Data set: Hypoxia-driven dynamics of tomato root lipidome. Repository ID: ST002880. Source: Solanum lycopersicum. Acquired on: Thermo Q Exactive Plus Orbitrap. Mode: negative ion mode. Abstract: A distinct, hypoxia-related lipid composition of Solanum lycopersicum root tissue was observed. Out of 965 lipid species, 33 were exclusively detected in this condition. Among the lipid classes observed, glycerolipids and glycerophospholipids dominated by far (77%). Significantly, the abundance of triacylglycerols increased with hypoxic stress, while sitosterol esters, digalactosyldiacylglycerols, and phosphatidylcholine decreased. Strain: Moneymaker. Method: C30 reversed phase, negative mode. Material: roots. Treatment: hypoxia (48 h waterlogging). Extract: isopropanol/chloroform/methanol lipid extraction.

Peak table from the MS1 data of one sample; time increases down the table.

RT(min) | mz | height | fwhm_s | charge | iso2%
9.90 | 144.8652 | 8.9e4 | 22 | - | -
9.95 | 118.9255 | 3.6e5 | 14 | - | -
9.95 | 417.8760 | 1.2e5 | 11 | 1 | -
9.95 | 160.9901 | 1.1e5 | 34 | - | -
9.95 | 590.4462 | 6.7e4 | 13 | 1 | -
9.95 | 604.4622 | 6.5e4 | 13 | - | -
9.95 | 119.9334 | 4.9e4 | 51 | - | -
9.98 | 803.1971 | 2.8e5 | 8 | 1 | -
9.98 | 806.1961 | 8.3e4 | 11 | 1 | -
9.98 | 239.0596 | 8.1e4 | 8 | - | -
9.98 | 144.9587 | 7.6e4 | 48 | - | -
9.98 | 144.9796 | 7.3e4 | 19 | - | -
9.98 | 203.8831 | 6.0e4 | 42 | - | -
10.01 | 113.0230 | 2.1e5 | 16 | - | -
10.01 | 204.8820 | 6.4e4 | 56 | - | -
10.04 | 130.9278 | 3.9e5 | 21 | - | -
10.04 | 115.9151 | 1.7e5 | 14 | - | -
10.04 | 115.9591 | 1.4e5 | 11 | - | -
10.04 | 633.4376 | 1.4e5 | 11 | 1 | -
10.04 | 158.9676 | 1.4e5 | 39 | - | -
10.04 | 118.9314 | 1.4e5 | 409 | - | -
10.04 | 115.9159 | 1.2e5 | 19 | - | -
10.04 | 115.8780 | 1.2e5 | 8 | - | -
10.04 | 159.0384 | 1.0e5 | 16 | - | -
10.04 | 116.9238 | 9.2e4 | 39 | - | -
10.04 | 116.9678 | 7.1e4 | 16 | - | -
10.04 | 730.5108 | 6.9e4 | 6 | - | -
10.04 | 331.8289 | 5.3e4 | 14 | - | -
10.04 | 132.9719 | 4.9e4 | 13 | - | -
10.06 | 113.9876 | 5.5e5 | 171 | - | -
10.06 | 477.3951 | 2.8e5 | 21 | 1 | -
10.06 | 206.8828 | 1.0e5 | 37 | - | -
10.06 | 332.8266 | 8.3e4 | 14 | - | -
10.09 | 112.9805 | 1.5e5 | 36 | - | -
10.09 | 591.3876 | 8.1e4 | 8 | - | -
10.12 | 638.4405 | 2.6e5 | 15 | 1 | -
10.12 | 112.9809 | 2.0e5 | 8 | - | -
10.14 | 112.9884 | 1.8e5 | 285 | - | -
10.14 | 708.4619 | 9.5e4 | 17 | - | -
10.20 | 669.4957 | 1.2e5 | 8 | 1 | -
10.22 | 839.4986 | 2.8e5 | 7 | 1 | 14
10.22 | 597.1889 | 1.4e5 | 19 | 1 | -
10.22 | 829.4876 | 8.0e4 | 11 | - | -
10.24 | 697.4902 | 5.1e5 | 14 | 1 | 10
10.24 | 709.4652 | 4.9e4 | 14 | - | -
10.27 | 817.4879 | 1.9e5 | 11 | 1 | -
10.27 | 551.1988 | 8.3e4 | 20 | - | -
10.29 | 437.2057 | 8.7e4 | 17 | 1 | -
10.29 | 644.1811 | 8.5e4 | 43 | 1 | -
10.29 | 728.5326 | 7.6e4 | 7 | 1 | -
10.32 | 109.0664 | 1.4e5 | 14 | - | -
10.32 | 608.3938 | 1.4e5 | 14 | 1 | -
10.32 | 691.4349 | 1.3e5 | 30 | 1 | -
10.32 | 109.1779 | 7.9e4 | 14 | - | -
10.32 | 112.9977 | 6.5e4 | 27 | - | -
10.37 | 146.9224 | 3.2e5 | 72 | - | -
10.40 | 101.9400 | 1.3e5 | 20 | - | -
10.40 | 115.9158 | 9.7e4 | 14 | - | -
10.40 | 144.9281 | 8.9e4 | 44 | - | -
10.40 | 189.8883 | 8.2e4 | 18 | - | -
10.40 | 116.9231 | 8.1e4 | 53 | - | -
10.40 | 332.8553 | 7.6e4 | 16 | - | -
10.40 | 838.4331 | 6.6e4 | 6 | 1 | -
10.40 | 622.4095 | 5.6e4 | 10 | - | -
10.43 | 222.8778 | 5.3e5 | 37 | - | -
10.43 | 117.9178 | 5.2e5 | 11 | - | -
10.43 | 621.4375 | 4.3e5 | 14 | 1 | 10
10.43 | 220.8771 | 3.6e5 | 18 | - | -
10.43 | 219.8782 | 3.5e5 | 19 | - | -
10.43 | 216.8792 | 2.9e5 | 32 | - | -
10.43 | 224.8799 | 2.2e5 | 14 | - | -
10.43 | 221.8784 | 2.0e5 | 18 | - | -
10.43 | 336.8558 | 1.8e5 | 52 | - | -
10.43 | 190.8876 | 1.8e5 | 51 | - | -
10.43 | 145.0859 | 1.3e5 | 561 | - | -
10.43 | 333.8560 | 1.3e5 | 13 | - | -
10.43 | 184.8891 | 1.2e5 | 16 | - | -
10.43 | 135.8936 | 9.9e4 | 11 | - | -
10.43 | 144.9162 | 9.5e4 | 27 | - | -
10.43 | 335.8562 | 7.7e4 | 27 | - | -
10.43 | 780.4821 | 7.6e4 | 10 | 1 | -
10.43 | 212.8490 | 5.9e4 | 13 | - | -
10.43 | 132.8990 | 5.1e4 | 14 | - | -
10.45 | 136.8905 | 3.0e5 | 11 | - | -
10.45 | 256.9063 | 2.3e5 | 11 | - | -
10.45 | 806.4980 | 1.4e5 | 16 | 1 | -
10.45 | 334.8549 | 1.1e5 | 52 | - | -
10.45 | 330.8571 | 1.0e5 | 48 | - | -
10.45 | 338.8575 | 7.6e4 | 11 | - | -
10.45 | 116.9307 | 5.6e4 | 16 | - | -
10.48 | 217.8535 | 1.9e5 | 10 | - | -
10.48 | 157.9000 | 1.5e5 | 16 | - | -
10.48 | 198.8638 | 1.4e5 | 11 | - | -
10.48 | 260.8991 | 1.3e5 | 11 | - | -
10.48 | 214.8588 | 8.2e4 | 11 | - | -
10.48 | 116.9677 | 6.7e4 | 21 | - | -
10.48 | 144.9783 | 6.7e4 | 14 | - | -
10.51 | 818.4910 | 8.3e4 | 8 | - | -
10.51 | 193.9306 | 7.2e4 | 46 | - | -
10.53 | 643.1788 | 1.4e5 | 46 | - | -
